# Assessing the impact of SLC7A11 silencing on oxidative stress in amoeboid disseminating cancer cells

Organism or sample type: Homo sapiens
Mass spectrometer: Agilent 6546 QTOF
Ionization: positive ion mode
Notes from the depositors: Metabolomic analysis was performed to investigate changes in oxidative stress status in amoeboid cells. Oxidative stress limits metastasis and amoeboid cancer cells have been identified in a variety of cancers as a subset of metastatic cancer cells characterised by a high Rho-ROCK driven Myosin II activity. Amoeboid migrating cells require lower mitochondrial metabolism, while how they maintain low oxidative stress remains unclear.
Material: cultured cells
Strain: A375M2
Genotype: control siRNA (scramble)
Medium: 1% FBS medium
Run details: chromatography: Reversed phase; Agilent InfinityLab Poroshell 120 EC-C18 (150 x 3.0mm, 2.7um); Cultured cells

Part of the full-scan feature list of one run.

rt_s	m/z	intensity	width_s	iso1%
483	128.001	1.5e4	8	-
483	471.974	1.4e4	8	-
483	483.191	1.3e4	7	28
483	631.970	1.3e4	8	-
483	418.050	1.1e4	8	31
483	440.041	1.0e4	8	-
483	100.075	1.0e4	10	-
483	653.137	9.8e3	8	-
483	256.153	9.6e3	7	-
483	653.953	9.3e3	8	-
483	462.025	7.2e3	7	-
483	675.117	7.1e3	7	-
483	418.062	5.7e3	8	-
483	156.101	5.7e3	9	-
483	200.059	5.5e3	6	-
483	616.006	5.4e3	7	-
484	174.148	2.1e4	6	-
484	214.927	1.5e4	12	-
484	647.938	9.3e3	8	-
484	477.990	7.9e3	8	-
484	150.022	5.5e3	7	-
485	196.916	1.1e4	15	-
485	357.975	1.1e4	12	-
485	343.986	1.0e4	11	-
485	326.051	5.6e3	6	-
486	231.083	8.0e3	6	-
486	435.031	7.9e3	8	-
486	341.912	6.1e3	7	-
486	136.076	5.3e3	10	-
487	220.127	1.8e4	4	-
487	211.143	1.4e4	5	-
487	490.158	1.2e4	6	-
487	254.185	5.7e3	4	-
487	153.052	5.3e3	9	-
488	477.101	1.8e4	3	22
488	823.011	1.7e4	3	32
488	653.062	1.6e4	3	-
488	669.028	1.5e4	4	-
488	224.089	1.4e4	10	-
488	844.989	9.4e3	8	-
488	807.041	8.2e3	3	-
488	684.994	7.9e3	9	-
488	1101.168	7.4e3	15	-
488	860.958	5.9e3	7	-
489	213.535	1.1e4	20	-
489	162.022	6.3e3	18	-
489	1239.176	5.7e3	7	-
490	433.461	1.4e4	16	-
490	295.074	8.6e3	13	-
490	129.073	8.4e3	15	-
490	102.091	7.4e3	8	-
490	1188.782	6.7e3	14	-
490	112.021	5.9e3	16	-
490	1321.390	5.8e3	11	-
490	433.690	5.2e3	5	-
490	1524.943	5.1e3	13	-
491	485.357	2.6e4	7	27
491	376.116	2.6e4	15	-
491	199.071	1.3e4	15	-
491	1385.877	1.0e4	6	114
491	259.037	9.6e3	10	-
491	418.109	8.8e3	16	-
491	185.037	8.0e3	15	-
491	128.078	7.9e3	13	-
491	1514.976	7.7e3	5	-
491	398.098	7.1e3	17	-
491	114.008	7.1e3	16	-
491	1601.958	7.0e3	14	-
491	1308.881	6.9e3	12	92
491	1515.459	6.8e3	6	-
491	433.719	5.7e3	13	-
491	434.059	5.7e3	5	-
491	160.031	5.6e3	16	-
491	110.060	5.5e3	21	-
491	141.000	5.5e3	14	-
491	433.742	5.4e3	15	-
492	889.247	2.3e4	17	38
492	302.195	1.3e4	7	-
492	1043.230	1.1e4	17	-
492	433.437	1.0e4	17	55
492	145.060	9.8e3	15	-
492	269.056	9.3e3	7	-
492	269.075	8.2e3	16	-
492	295.128	7.3e3	10	-
492	114.037	6.4e3	15	-
493	472.089	1.7e4	19	-
493	905.213	1.2e4	17	-
493	561.195	1.1e4	10	28
493	601.331	1.0e4	7	-
493	1495.337	8.9e3	17	81
493	1081.175	8.3e3	17	-
493	1065.198	7.2e3	14	50
493	471.204	6.7e3	8	-
493	434.388	6.6e3	13	-
493	433.637	5.8e3	16	-
494	465.317	1.4e4	7	-
494	433.486	1.3e4	16	26
494	1064.212	1.2e4	17	-
494	410.097	9.4e3	19	-
494	181.060	8.0e3	16	-
494	1405.348	5.7e3	12	89
494	433.663	5.1e3	6	-
494	433.621	5.1e3	13	-
495	267.090	1.5e4	17	-
495	537.184	1.4e4	10	-
495	1319.375	1.4e4	16	74
495	1335.365	9.7e3	9	-
495	433.076	6.6e3	9	-
495	433.561	6.4e3	12	82
495	649.055	5.5e3	8	-
495	577.179	5.1e3	13	-
495	306.129	5.1e3	15	-
496	231.043	9.9e3	15	-
496	153.065	9.1e3	16	-
496	108.044	9.0e3	17	-
496	115.001	6.8e3	12	-
496	377.119	6.8e3	10	-
496	266.095	6.3e3	15	-
496	136.039	6.0e3	16	-
496	130.032	5.6e3	15	-
496	211.070	5.4e3	16	-
496	140.016	5.2e3	16	-
497	313.084	2.1e4	16	22
497	230.047	2.0e4	16	20
497	340.095	1.9e4	17	-
497	1297.898	1.7e4	12	52
497	129.065	1.6e4	11	-
497	239.084	1.6e4	17	19
497	142.032	1.5e4	16	-
497	203.073	1.5e4	16	-
497	1513.461	1.4e4	6	133
497	156.011	8.7e3	16	-
497	247.074	8.7e3	16	-
497	114.000	8.5e3	16	-
497	107.060	8.4e3	16	-
497	307.104	8.1e3	9	-
497	1601.439	7.8e3	9	117
497	1308.385	7.7e3	12	83
497	433.585	7.3e3	15	-
497	433.815	6.1e3	9	-
497	1396.863	6.0e3	11	104
497	102.054	6.0e3	19	-
497	433.849	5.9e3	16	-
497	433.792	5.8e3	16	-
497	213.068	5.5e3	17	-
497	1524.451	5.4e3	11	102
497	179.048	5.3e3	16	-
497	172.042	5.2e3	9	-
497	438.143	5.1e3	15	-
498	1473.359	2.2e4	16	69
498	1335.343	1.7e4	16	60
498	259.074	1.6e4	16	-
498	433.410	1.5e4	16	30
498	433.509	1.2e4	16	-
498	233.058	1.1e4	15	-
498	433.535	1.1e4	16	52
498	433.432	1.1e4	14	-
498	1385.376	9.7e3	14	136
498	129.995	8.0e3	15	-
498	187.053	6.5e3	15	-
498	1404.350	6.3e3	14	73
498	433.671	5.5e3	14	90
499	160.042	1.8e4	17	-
499	128.034	1.6e4	15	-
499	441.331	1.0e4	5	-
499	183.058	7.8e3	9	-
499	257.076	6.8e3	16	-
499	1065.219	6.6e3	10	-
499	433.614	6.2e3	9	-
499	1188.288	5.4e3	16	-
499	1396.875	5.3e3	9	118
499	188.037	5.2e3	15	-
499	906.214	5.1e3	14	-
500	1511.305	1.2e4	17	75
500	326.077	8.9e3	19	-
500	229.063	6.1e3	15	-
500	1497.331	5.3e3	14	56
501	530.189	2.1e4	8	37
501	258.090	2.1e4	16	18
501	648.050	2.0e4	20	-
501	1080.180	1.3e4	18	-
501	709.654	9.8e3	6	-
501	372.111	9.1e3	8	-
501	1217.192	7.0e3	17	56
502	1042.233	1.9e4	17	-
502	633.060	1.7e4	19	26
502	369.212	1.5e4	7	30
502	827.928	1.3e4	6	76
502	438.092	1.2e4	19	-
502	827.758	1.2e4	6	105
502	709.941	9.8e3	7	-
502	710.084	8.3e3	7	-
502	710.227	7.9e3	6	-
502	437.108	6.4e3	19	-
503	1063.210	2.1e4	19	-
503	709.797	1.3e4	6	-
503	473.087	1.1e4	19	-
503	144.065	1.0e4	7	-
503	1255.139	8.8e3	9	-
503	312.049	6.3e3	19	-
